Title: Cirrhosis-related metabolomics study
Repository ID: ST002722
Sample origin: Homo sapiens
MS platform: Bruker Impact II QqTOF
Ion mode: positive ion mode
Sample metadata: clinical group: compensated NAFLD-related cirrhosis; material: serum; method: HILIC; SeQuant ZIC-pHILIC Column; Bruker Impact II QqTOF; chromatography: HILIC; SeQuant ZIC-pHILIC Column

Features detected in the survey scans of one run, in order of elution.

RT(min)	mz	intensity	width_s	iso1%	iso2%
3.59	865.603	1.2e3	65	-	-
3.59	295.175	1.2e3	27	-	-
3.59	875.612	1.1e3	42	-	-
3.59	386.241	1.0e3	33	-	-
3.59	898.130	9.5e2	24	-	-
3.59	857.853	9.1e2	15	-	-
3.59	901.619	8.9e2	12	-	-
3.64	448.307	2.0e3	41	-	-
3.64	670.417	1.5e3	42	-	-
3.64	125.070	1.4e3	77	-	-
3.64	698.896	1.2e3	27	-	-
3.64	684.083	1.2e3	57	-	-
3.64	791.764	1.2e3	36	-	-
3.64	701.892	1.0e3	53	-	-
3.64	719.174	9.2e2	24	-	-
3.69	713.102	1.7e3	110	-	-
3.69	710.101	1.4e3	110	-	-
3.69	760.336	1.3e3	48	-	-
3.69	251.149	1.3e3	27	-	-
3.69	718.705	1.3e3	21	-	-
3.69	727.314	1.3e3	45	-	-
3.69	719.004	1.2e3	39	-	-
3.69	829.574	1.2e3	50	-	-
3.69	176.091	1.1e3	18	-	-
3.69	825.576	1.0e3	69	-	-
3.69	763.338	9.9e2	41	-	-
3.69	815.563	9.4e2	21	-	-
3.69	894.629	8.8e2	24	-	-
3.74	753.931	1.8e3	72	-	-
3.74	785.546	1.8e3	71	-	-
3.74	768.341	1.6e3	74	-	-
3.74	716.105	1.5e3	113	-	-
3.74	847.592	1.4e3	59	-	-
3.74	744.927	1.3e3	104	-	-
3.74	731.009	1.1e3	24	-	-
3.74	695.290	1.1e3	15	-	-
3.74	704.894	1.1e3	36	-	-
3.79	687.484	2.3e3	66	-	-
3.79	742.124	1.9e3	63	-	-
3.79	750.930	1.8e3	72	-	-
3.79	756.526	1.7e3	24	-	-
3.79	342.215	1.6e3	39	-	-
3.79	721.908	1.6e3	83	-	-
3.79	707.298	1.6e3	104	-	-
3.79	736.119	1.5e3	95	-	-
3.79	750.729	1.2e3	66	-	-
3.79	763.027	1.1e3	30	-	-
3.79	825.326	1.1e3	62	-	-
3.79	817.973	1.1e3	39	-	-
3.79	785.758	1.0e3	27	-	-
3.79	836.337	8.7e2	47	-	-
3.83	730.716	2.0e3	48	-	-
3.83	152.070	1.9e3	12	-	-
3.83	721.509	1.9e3	77	-	-
3.83	718.905	1.5e3	86	-	-
3.83	733.318	1.5e3	89	-	-
3.83	710.702	1.3e3	39	-	-
3.83	698.690	1.3e3	53	-	-
3.83	728.310	1.2e3	62	-	-
3.83	733.121	1.1e3	47	-	-
3.83	725.308	1.1e3	39	-	-
3.83	690.089	9.8e2	27	-	-
3.83	854.590	9.6e2	21	-	-
3.88	476.278	2.0e3	30	-	-
3.88	131.117	1.9e3	101	-	-
3.88	459.251	1.9e3	54	-	-
3.88	780.148	1.9e3	63	-	-
3.88	730.915	1.7e3	63	-	-
3.88	199.132	1.6e3	45	-	-
3.88	191.163	1.5e3	163	-	-
3.88	122.096	1.5e3	107	-	-
3.88	672.475	1.3e3	66	-	-
3.88	722.108	1.3e3	104	-	-
3.88	684.283	1.1e3	36	-	-
3.88	678.280	1.0e3	62	-	-
3.88	811.065	8.2e2	21	-	-
3.93	724.710	2.3e3	57	-	-
3.93	736.718	2.2e3	63	-	-
3.93	213.098	2.0e3	21	-	-
3.93	766.137	2.0e3	48	-	-
3.93	782.960	1.9e3	62	-	-
3.93	721.709	1.8e3	86	-	-
3.93	228.196	1.8e3	48	-	-
3.93	777.745	1.7e3	54	-	-
3.93	756.733	1.6e3	104	-	-
3.93	738.932	1.5e3	33	-	-
3.93	650.402	1.5e3	18	-	-
3.93	905.132	1.2e3	27	-	-
3.98	745.521	2.6e3	59	-	-
3.98	217.143	2.4e3	18	-	-
3.98	417.243	1.8e3	57	-	-
3.98	437.266	1.6e3	77	-	-
3.98	774.145	1.5e3	98	-	-
3.98	713.500	1.5e3	98	-	-
3.98	716.309	1.5e3	24	-	-
3.98	858.098	1.4e3	42	-	-
3.98	743.520	1.3e3	54	-	-
3.98	826.575	1.3e3	51	-	-
3.98	739.920	1.3e3	45	-	-
3.98	714.334	1.2e3	27	-	-
3.98	879.861	1.1e3	48	-	-
3.98	829.076	1.1e3	36	-	-
3.98	912.635	1.1e3	24	-	-
3.98	868.367	1.1e3	18	-	-
3.98	850.397	1.0e3	39	-	-
3.98	783.947	9.4e2	18	-	-
4.03	694.348	2.7e3	15	-	-
4.03	164.073	2.6e3	18	-	-
4.03	188.127	2.5e3	18	-	-
4.03	617.333	2.2e3	21	-	-
4.03	707.498	2.1e3	66	-	-
4.03	792.355	1.7e3	57	-	-
4.03	725.110	1.7e3	107	-	-
4.03	391.214	1.7e3	51	-	-
4.03	785.952	1.6e3	60	-	-
4.03	734.509	1.6e3	30	-	-
4.03	722.306	1.6e3	57	-	-
4.03	719.105	1.6e3	98	-	-
4.03	772.138	1.5e3	101	-	-
4.03	748.723	1.5e3	60	-	-
4.03	739.123	1.5e3	119	-	-
4.03	733.914	1.4e3	98	-	-
4.03	721.341	1.4e3	21	-	-
4.03	716.673	1.3e3	92	-	-
4.03	234.133	1.3e3	21	-	-
4.03	826.502	1.3e3	86	-	-
4.03	836.085	1.2e3	21	-	-
4.03	882.621	1.1e3	21	-	-
4.03	876.109	1.1e3	51	-	-
4.03	861.845	1.0e3	42	-	-
4.03	890.875	9.7e2	24	-	-
4.08	639.316	2.6e3	18	-	-
4.08	281.160	2.1e3	24	-	-
4.08	733.716	2.0e3	110	-	-
4.08	599.203	1.9e3	30	-	-
4.08	728.506	1.8e3	63	-	-
4.08	777.147	1.8e3	98	-	-
4.08	747.927	1.8e3	92	-	-
4.08	745.325	1.7e3	65	-	-
4.08	736.321	1.7e3	104	-	-
4.08	630.386	1.7e3	12	-	-
4.08	853.599	1.7e3	24	-	-
4.08	812.167	1.5e3	45	-	-
4.08	583.324	1.4e3	39	-	-
4.08	731.113	1.4e3	57	-	-
4.08	756.028	1.3e3	33	134	-
4.08	719.306	1.3e3	80	-	-
4.08	842.587	1.2e3	42	84	-
4.08	777.943	1.2e3	62	-	-
4.08	706.497	1.1e3	51	-	-
4.08	859.200	1.1e3	21	-	-
4.08	710.492	1.1e3	27	-	-
4.08	776.948	1.1e3	71	-	-
4.08	747.726	1.0e3	33	-	-
4.08	731.317	1.0e3	33	-	-
4.08	711.837	1.0e3	27	-	-
4.13	762.936	2.1e3	69	-	-
4.13	788.955	2.0e3	60	-	-
4.13	786.351	1.9e3	69	-	-
4.13	824.177	1.8e3	54	-	-
4.13	727.713	1.7e3	107	-	-
4.13	739.322	1.7e3	116	-	-
4.13	753.732	1.5e3	92	75	-
4.13	908.631	1.4e3	56	-	-
4.13	742.917	1.4e3	51	-	-
4.13	739.719	1.4e3	92	-	-
4.13	780.945	1.2e3	62	-	-
4.13	810.166	1.2e3	74	-	-
4.13	850.198	1.0e3	24	-	-
4.18	736.517	2.3e3	107	-	-
4.18	803.562	2.2e3	113	-	-
4.18	803.762	2.2e3	63	-	-
4.18	847.590	2.0e3	39	-	-
4.18	809.371	2.0e3	54	-	-
4.18	750.529	1.9e3	57	-	-
4.18	801.160	1.9e3	54	-	-
4.18	791.956	1.8e3	54	-	-
4.18	724.910	1.8e3	107	-	-
4.18	862.598	1.8e3	54	-	-
4.18	748.126	1.8e3	101	-	-
4.18	757.529	1.7e3	77	-	-
4.18	754.329	1.7e3	72	-	-
4.18	760.127	1.6e3	33	-	-
4.18	745.721	1.6e3	51	-	-
4.18	745.126	1.6e3	101	-	-
4.18	836.182	1.5e3	60	-	-
4.18	713.304	1.5e3	18	-	-
4.18	923.642	1.5e3	77	-	-
4.18	897.625	1.5e3	98	-	-
4.18	769.137	1.5e3	80	-	-
4.18	490.286	1.5e3	15	-	-
4.18	751.725	1.4e3	59	-	-
4.18	155.105	1.4e3	71	-	-
4.18	853.197	1.3e3	18	-	-
4.18	797.364	1.2e3	51	-	-
4.18	702.492	1.2e3	86	-	-
4.18	859.597	1.2e3	36	-	-
4.18	725.309	1.1e3	15	-	-
4.18	811.969	1.1e3	36	-	-
4.18	868.005	1.1e3	27	-	-
4.18	736.346	1.1e3	24	-	-
4.18	873.609	1.1e3	18	-	-
4.18	887.605	1.0e3	27	-	-
4.18	901.878	1.0e3	24	-	-
4.18	849.997	9.8e2	36	-	-
4.23	789.550	2.5e3	57	-	-
4.23	777.346	2.4e3	60	-	-
4.23	760.530	2.3e3	48	-	-
4.23	812.567	2.2e3	63	-	-
4.23	806.763	2.0e3	48	-	-
4.23	838.787	1.8e3	57	-	-
4.23	884.566	1.8e3	24	78	-
4.23	788.755	1.7e3	45	-	-
4.23	812.370	1.7e3	56	-	-
4.23	804.160	1.7e3	60	-	-
4.23	841.786	1.7e3	57	-	-
4.23	795.155	1.6e3	66	-	-
4.23	868.604	1.5e3	86	-	-
4.23	826.781	1.5e3	33	-	-
4.23	865.596	1.5e3	33	-	-
4.23	901.630	1.4e3	33	-	-
4.23	800.962	1.4e3	89	-	-
4.23	864.605	1.4e3	107	88	-
4.23	883.616	1.3e3	54	-	-
4.23	689.818	1.3e3	30	-	-
4.23	871.200	1.3e3	27	-	-
4.23	706.832	1.2e3	36	83	-
4.23	847.390	1.2e3	51	-	-
4.23	711.670	1.2e3	21	-	-
4.23	871.007	1.2e3	24	-	-
4.23	908.884	1.1e3	27	-	-
4.23	738.352	1.1e3	27	-	-
4.23	823.778	1.0e3	68	-	-
4.23	725.505	1.0e3	74	-	-
4.23	887.116	1.0e3	27	-	-
4.23	916.138	9.8e2	27	129	-
4.28	765.738	2.7e3	69	-	-
4.28	783.150	2.5e3	60	-	-
4.28	791.755	2.4e3	33	-	-
4.28	133.051	2.3e3	21	-	-
4.28	756.932	2.3e3	77	-	-
4.28	827.374	2.2e3	24	-	-
4.28	800.759	2.2e3	42	-	-
4.28	832.581	2.2e3	54	67	-
4.28	762.735	2.1e3	54	-	-
4.28	786.151	2.1e3	72	-	-
4.28	823.977	2.1e3	63	-	-
4.28	780.745	2.0e3	48	-	-
4.28	742.321	2.0e3	66	-	-
4.28	751.329	2.0e3	60	-	-
4.28	788.955	2.0e3	60	-	-
4.28	824.374	1.9e3	57	-	-
4.28	792.154	1.9e3	45	-	-
4.28	806.365	1.9e3	57	-	-
4.28	833.383	1.8e3	36	-	-
4.28	798.158	1.8e3	63	-	-
4.28	757.330	1.8e3	74	-	-
4.28	809.766	1.8e3	60	-	-
4.28	832.782	1.8e3	39	-	-
4.28	754.131	1.7e3	92	-	-
4.28	829.778	1.7e3	24	-	-
4.28	760.132	1.7e3	72	-	-
4.28	785.752	1.7e3	48	-	-
4.28	861.597	1.7e3	104	-	-
4.28	446.259	1.7e3	18	-	-
4.28	774.943	1.7e3	60	-	-
4.28	815.171	1.6e3	39	-	-
4.28	734.114	1.6e3	30	-	-
4.28	830.178	1.6e3	71	-	-
4.28	786.747	1.6e3	48	-	-
4.28	795.353	1.5e3	65	-	-
4.28	736.917	1.5e3	92	-	-
4.28	806.966	1.5e3	68	-	-
4.28	856.198	1.5e3	36	-	-
4.28	835.783	1.5e3	54	-	-
4.28	701.694	1.5e3	39	-	-
4.28	818.970	1.5e3	24	-	-
4.28	809.169	1.4e3	60	-	-
4.28	765.339	1.4e3	77	-	-
4.28	820.975	1.4e3	77	-	-
4.28	806.959	1.4e3	42	-	-
4.28	771.143	1.3e3	80	-	-
4.28	905.630	1.3e3	54	-	-
4.28	767.534	1.2e3	24	-	-
4.28	762.340	1.2e3	48	-	-
4.28	801.361	1.2e3	74	-	-
4.28	862.201	1.1e3	39	-	-
4.28	778.141	1.1e3	30	-	-
4.28	862.396	1.1e3	18	-	-
4.28	800.364	1.1e3	86	-	-
4.28	699.659	1.0e3	68	-	-
4.28	952.669	1.0e3	30	-	-
4.28	696.990	9.6e2	45	-	-
4.28	941.656	9.6e2	36	-	-
4.33	771.540	2.7e3	77	54	-
4.33	783.350	2.7e3	48	-	-
4.33	783.557	2.5e3	21	-	-
4.33	812.768	2.5e3	36	-	-
4.33	762.534	2.4e3	42	-	-
4.33	601.337	2.4e3	57	-	-
4.33	797.560	2.4e3	48	-	-
4.33	800.560	2.4e3	45	55	-
4.33	243.134	2.3e3	12	-	-
4.33	797.760	2.2e3	45	-	-
4.33	716.501	2.2e3	77	-	-
4.33	794.957	2.2e3	60	-	-
4.33	797.959	2.1e3	57	-	-
4.33	798.558	2.1e3	33	-	-
4.33	786.598	2.1e3	21	-	-
4.33	748.328	2.1e3	66	-	-
4.33	771.741	2.1e3	57	-	-
4.33	771.341	2.1e3	74	-	-
4.33	800.953	2.0e3	18	-	-
4.33	833.180	2.0e3	42	-	-
4.33	782.945	2.0e3	27	-	-
4.33	826.988	2.0e3	74	-	-
4.33	794.758	2.0e3	63	-	-
4.33	759.736	2.0e3	107	-	-
4.33	780.348	2.0e3	86	-	-
4.33	768.939	2.0e3	54	-	-
4.33	803.959	2.0e3	57	-	-
4.33	818.373	1.9e3	63	-	-
4.33	786.546	1.9e3	45	-	-
4.33	774.344	1.9e3	69	-	-
4.33	789.353	1.9e3	63	-	-
4.33	765.937	1.9e3	69	-	-
4.33	844.589	1.9e3	48	-	-
4.33	815.569	1.9e3	62	-	-
4.33	821.374	1.9e3	42	-	-
4.33	768.739	1.8e3	63	-	-
4.33	763.137	1.8e3	77	-	-
4.33	821.175	1.7e3	48	-	-
4.33	728.110	1.7e3	95	-	-
4.33	794.557	1.7e3	54	-	-
4.33	815.371	1.7e3	72	-	-
4.33	830.379	1.7e3	48	-	-
4.33	742.721	1.7e3	63	-	-
4.33	402.235	1.7e3	18	-	-
4.33	829.982	1.7e3	51	-	-
4.33	829.583	1.6e3	48	-	-
4.33	835.984	1.6e3	54	-	-
4.33	818.770	1.6e3	48	-	-
4.33	730.709	1.6e3	21	-	-
4.33	760.328	1.6e3	57	-	-
4.33	818.175	1.6e3	74	-	-
4.33	771.941	1.6e3	72	-	-
4.33	454.293	1.5e3	65	-	-
4.33	859.400	1.5e3	54	-	-
4.33	890.615	1.5e3	92	-	-
4.33	876.610	1.5e3	86	-	-
4.33	838.987	1.4e3	39	-	-
4.33	839.184	1.4e3	33	-	-
4.33	882.612	1.4e3	119	-	-
4.33	709.329	1.4e3	15	-	-
4.33	689.984	1.4e3	21	-	-
4.33	823.574	1.4e3	18	-	-
4.33	854.594	1.4e3	21	-	-
4.33	814.969	1.4e3	39	-	-
4.33	763.329	1.4e3	45	-	-
4.33	768.140	1.4e3	33	-	-
4.33	783.747	1.3e3	66	-	-
4.33	760.960	1.3e3	18	-	-
4.33	699.490	1.3e3	124	-	-
4.33	711.499	1.3e3	54	-	-
4.33	728.678	1.3e3	27	-	-
4.33	844.390	1.3e3	48	-	-
4.33	847.791	1.3e3	27	-	-
4.33	807.052	1.2e3	24	-	-
4.33	731.345	1.2e3	39	-	-
4.33	861.997	1.2e3	27	-	-
4.33	806.165	1.2e3	33	-	-
4.33	847.192	1.2e3	24	-	-
4.33	865.003	1.2e3	42	-	-
4.33	737.115	1.2e3	80	-	-
4.33	836.382	1.1e3	18	-	-
4.33	740.517	1.1e3	36	-	-
4.33	736.179	1.0e3	15	-	-
4.33	853.795	1.0e3	24	-	-
4.33	813.167	9.7e2	18	-	-
4.33	870.604	9.5e2	21	-	-
4.38	818.569	2.8e3	39	-	-
4.38	784.582	2.5e3	24	-	-
4.38	827.177	2.5e3	42	-	-
4.38	777.737	2.3e3	18	-	-
4.38	757.130	2.2e3	63	-	-
4.38	759.933	2.1e3	63	-	-
4.38	751.129	2.1e3	66	-	-
4.38	774.739	2.0e3	60	-	-
4.38	777.936	1.9e3	15	-	-
4.38	850.794	1.7e3	36	-	-
4.38	809.365	1.6e3	80	-	-
4.38	815.770	1.4e3	51	-	-
4.38	850.392	1.4e3	24	-	-
4.38	844.789	1.4e3	68	-	-
4.38	803.362	1.3e3	77	-	-
4.38	766.335	1.2e3	45	-	-
4.38	745.694	1.1e3	56	-	-
4.38	769.338	1.1e3	27	-	-
4.38	865.203	1.1e3	27	-	-
4.38	844.985	1.1e3	24	-	-
